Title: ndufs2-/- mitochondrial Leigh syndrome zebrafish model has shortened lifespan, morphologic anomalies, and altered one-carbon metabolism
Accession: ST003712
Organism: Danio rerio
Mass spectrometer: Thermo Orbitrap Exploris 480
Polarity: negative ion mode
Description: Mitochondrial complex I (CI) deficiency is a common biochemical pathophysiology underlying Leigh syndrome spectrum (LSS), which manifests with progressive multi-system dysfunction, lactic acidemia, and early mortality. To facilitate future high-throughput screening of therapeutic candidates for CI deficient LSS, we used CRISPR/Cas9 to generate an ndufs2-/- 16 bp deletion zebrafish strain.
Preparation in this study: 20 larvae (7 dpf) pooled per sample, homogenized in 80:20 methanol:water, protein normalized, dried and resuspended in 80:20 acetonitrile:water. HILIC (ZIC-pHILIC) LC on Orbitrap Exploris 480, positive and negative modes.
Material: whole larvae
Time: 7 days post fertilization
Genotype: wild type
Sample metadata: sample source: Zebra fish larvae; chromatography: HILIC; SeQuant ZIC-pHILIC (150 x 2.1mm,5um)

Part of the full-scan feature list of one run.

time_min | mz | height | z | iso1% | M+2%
10.96 | 318.849 | 1.3e5 | - | - | -
10.98 | 242.873 | 2.2e5 | - | - | -
10.98 | 122.025 | 1.6e5 | - | - | -
10.98 | 201.136 | 1.5e5 | - | - | -
11.01 | 156.895 | 1.4e5 | - | - | -
11.01 | 160.893 | 1.4e5 | - | - | -
11.01 | 312.856 | 1.2e5 | - | - | -
11.01 | 309.010 | 1.0e5 | - | - | -
11.03 | 161.046 | 8.1e5 | 1 | 9 | -
11.03 | 209.010 | 4.3e5 | - | - | -
11.03 | 271.975 | 1.6e5 | - | - | -
11.03 | 562.937 | 1.0e5 | - | - | -
11.05 | 112.052 | 1.7e6 | - | - | -
11.05 | 96.970 | 1.6e6 | - | - | -
11.05 | 291.084 | 9.1e5 | 1 | 11 | -
11.05 | 302.483 | 2.7e5 | - | - | -
11.05 | 369.000 | 1.7e5 | - | - | -
11.05 | 252.925 | 1.7e5 | - | - | -
11.05 | 581.910 | 1.4e5 | - | - | -
11.08 | 301.484 | 1.8e6 | 1 | 7 | -
11.08 | 117.020 | 1.6e6 | 1 | 4 | -
11.08 | 248.974 | 1.6e6 | - | - | -
11.08 | 201.026 | 1.2e6 | - | - | -
11.08 | 559.940 | 6.6e5 | 1 | 14 | -
11.08 | 372.971 | 4.5e5 | - | - | -
11.08 | 522.982 | 2.8e5 | - | - | -
11.08 | 274.873 | 2.6e5 | - | - | -
11.08 | 343.995 | 2.6e5 | - | - | -
11.08 | 271.974 | 2.5e5 | 2 | 47 | -
11.08 | 161.010 | 2.4e5 | - | - | -
11.08 | 292.976 | 1.6e5 | - | - | -
11.10 | 543.954 | 2.0e6 | 1 | 10 | 14
11.10 | 442.018 | 1.7e6 | 1 | 13 | -
11.10 | 543.966 | 1.5e6 | 1 | 12 | 5
11.10 | 532.969 | 5.9e5 | 2 | 37 | -
11.10 | 196.895 | 4.3e5 | - | - | -
11.10 | 641.931 | 3.8e5 | - | - | -
11.10 | 565.948 | 3.6e5 | - | - | -
11.10 | 272.472 | 3.2e5 | - | - | -
11.10 | 663.913 | 3.0e5 | 1 | 16 | -
11.10 | 581.922 | 2.8e5 | - | - | -
11.10 | 261.073 | 2.8e5 | - | - | -
11.10 | 210.008 | 1.9e5 | - | - | -
11.10 | 463.987 | 1.6e5 | - | - | -
11.10 | 216.854 | 1.6e5 | - | - | -
11.10 | 351.861 | 1.5e5 | - | - | -
11.10 | 174.993 | 1.3e5 | - | - | -
11.10 | 234.914 | 1.2e5 | - | - | -
11.10 | 157.051 | 1.2e5 | - | - | -
11.10 | 559.932 | 1.2e5 | - | - | -
11.10 | 581.951 | 1.2e5 | - | - | -
11.10 | 323.039 | 1.1e5 | - | - | -
11.10 | 641.943 | 1.1e5 | - | - | -
11.10 | 685.895 | 1.0e5 | - | - | -
11.12 | 89.025 | 1.8e6 | - | - | -
11.12 | 565.936 | 3.9e5 | - | - | -
11.12 | 174.947 | 3.4e5 | - | - | -
11.12 | 625.957 | 3.3e5 | 1 | 22 | -
11.12 | 301.985 | 2.3e5 | 2 | 50 | -
11.12 | 647.939 | 1.9e5 | - | - | -
11.12 | 122.025 | 1.6e5 | - | - | -
11.12 | 554.951 | 1.3e5 | - | - | -
11.12 | 464.099 | 1.2e5 | - | - | -
11.15 | 281.249 | 9.7e5 | - | - | -
11.15 | 562.939 | 1.4e5 | - | - | -
11.15 | 551.948 | 1.0e5 | - | - | -
11.17 | 116.929 | 2.0e6 | - | - | -
11.17 | 217.018 | 1.9e5 | - | - | -
11.17 | 141.020 | 1.3e5 | - | - | -
11.17 | 248.024 | 1.1e5 | - | - | -
11.20 | 96.970 | 1.4e6 | - | - | -
11.20 | 274.880 | 2.2e5 | - | - | -
11.20 | 285.272 | 2.0e5 | - | - | -
11.20 | 462.068 | 1.9e5 | - | - | -
11.22 | 179.015 | 6.9e5 | - | - | -
11.22 | 194.908 | 3.4e5 | - | - | -
11.22 | 134.047 | 2.2e5 | - | - | -
11.22 | 283.269 | 2.1e5 | - | - | -
11.22 | 230.530 | 1.3e5 | - | - | -
11.27 | 289.512 | 1.1e5 | - | - | -
11.27 | 497.066 | 1.1e5 | - | - | -
11.29 | 96.970 | 1.5e6 | - | - | -
11.29 | 580.032 | 1.0e6 | - | - | -
11.34 | 638.966 | 3.4e5 | 1 | 16 | -
11.34 | 302.052 | 1.4e5 | - | - | -
11.36 | 601.010 | 8.7e5 | 1 | 20 | -
11.36 | 402.996 | 5.2e5 | 1 | 12 | -
11.36 | 289.011 | 4.8e5 | - | - | -
11.36 | 616.984 | 4.6e5 | 1 | 13 | -
11.36 | 622.992 | 4.0e5 | 1 | 13 | -
11.36 | 432.972 | 3.4e5 | - | - | -
11.36 | 581.033 | 2.6e5 | - | - | -
11.36 | 660.948 | 1.4e5 | - | - | -
11.36 | 215.982 | 1.1e5 | - | - | -
11.39 | 128.036 | 1.6e6 | - | - | -
11.39 | 237.008 | 1.2e6 | 1 | 7 | -
11.39 | 191.023 | 1.0e5 | - | - | -
11.41 | 155.002 | 1.2e6 | - | - | -
11.41 | 294.030 | 9.0e5 | 1 | 13 | 4
11.41 | 117.020 | 8.8e5 | - | - | -
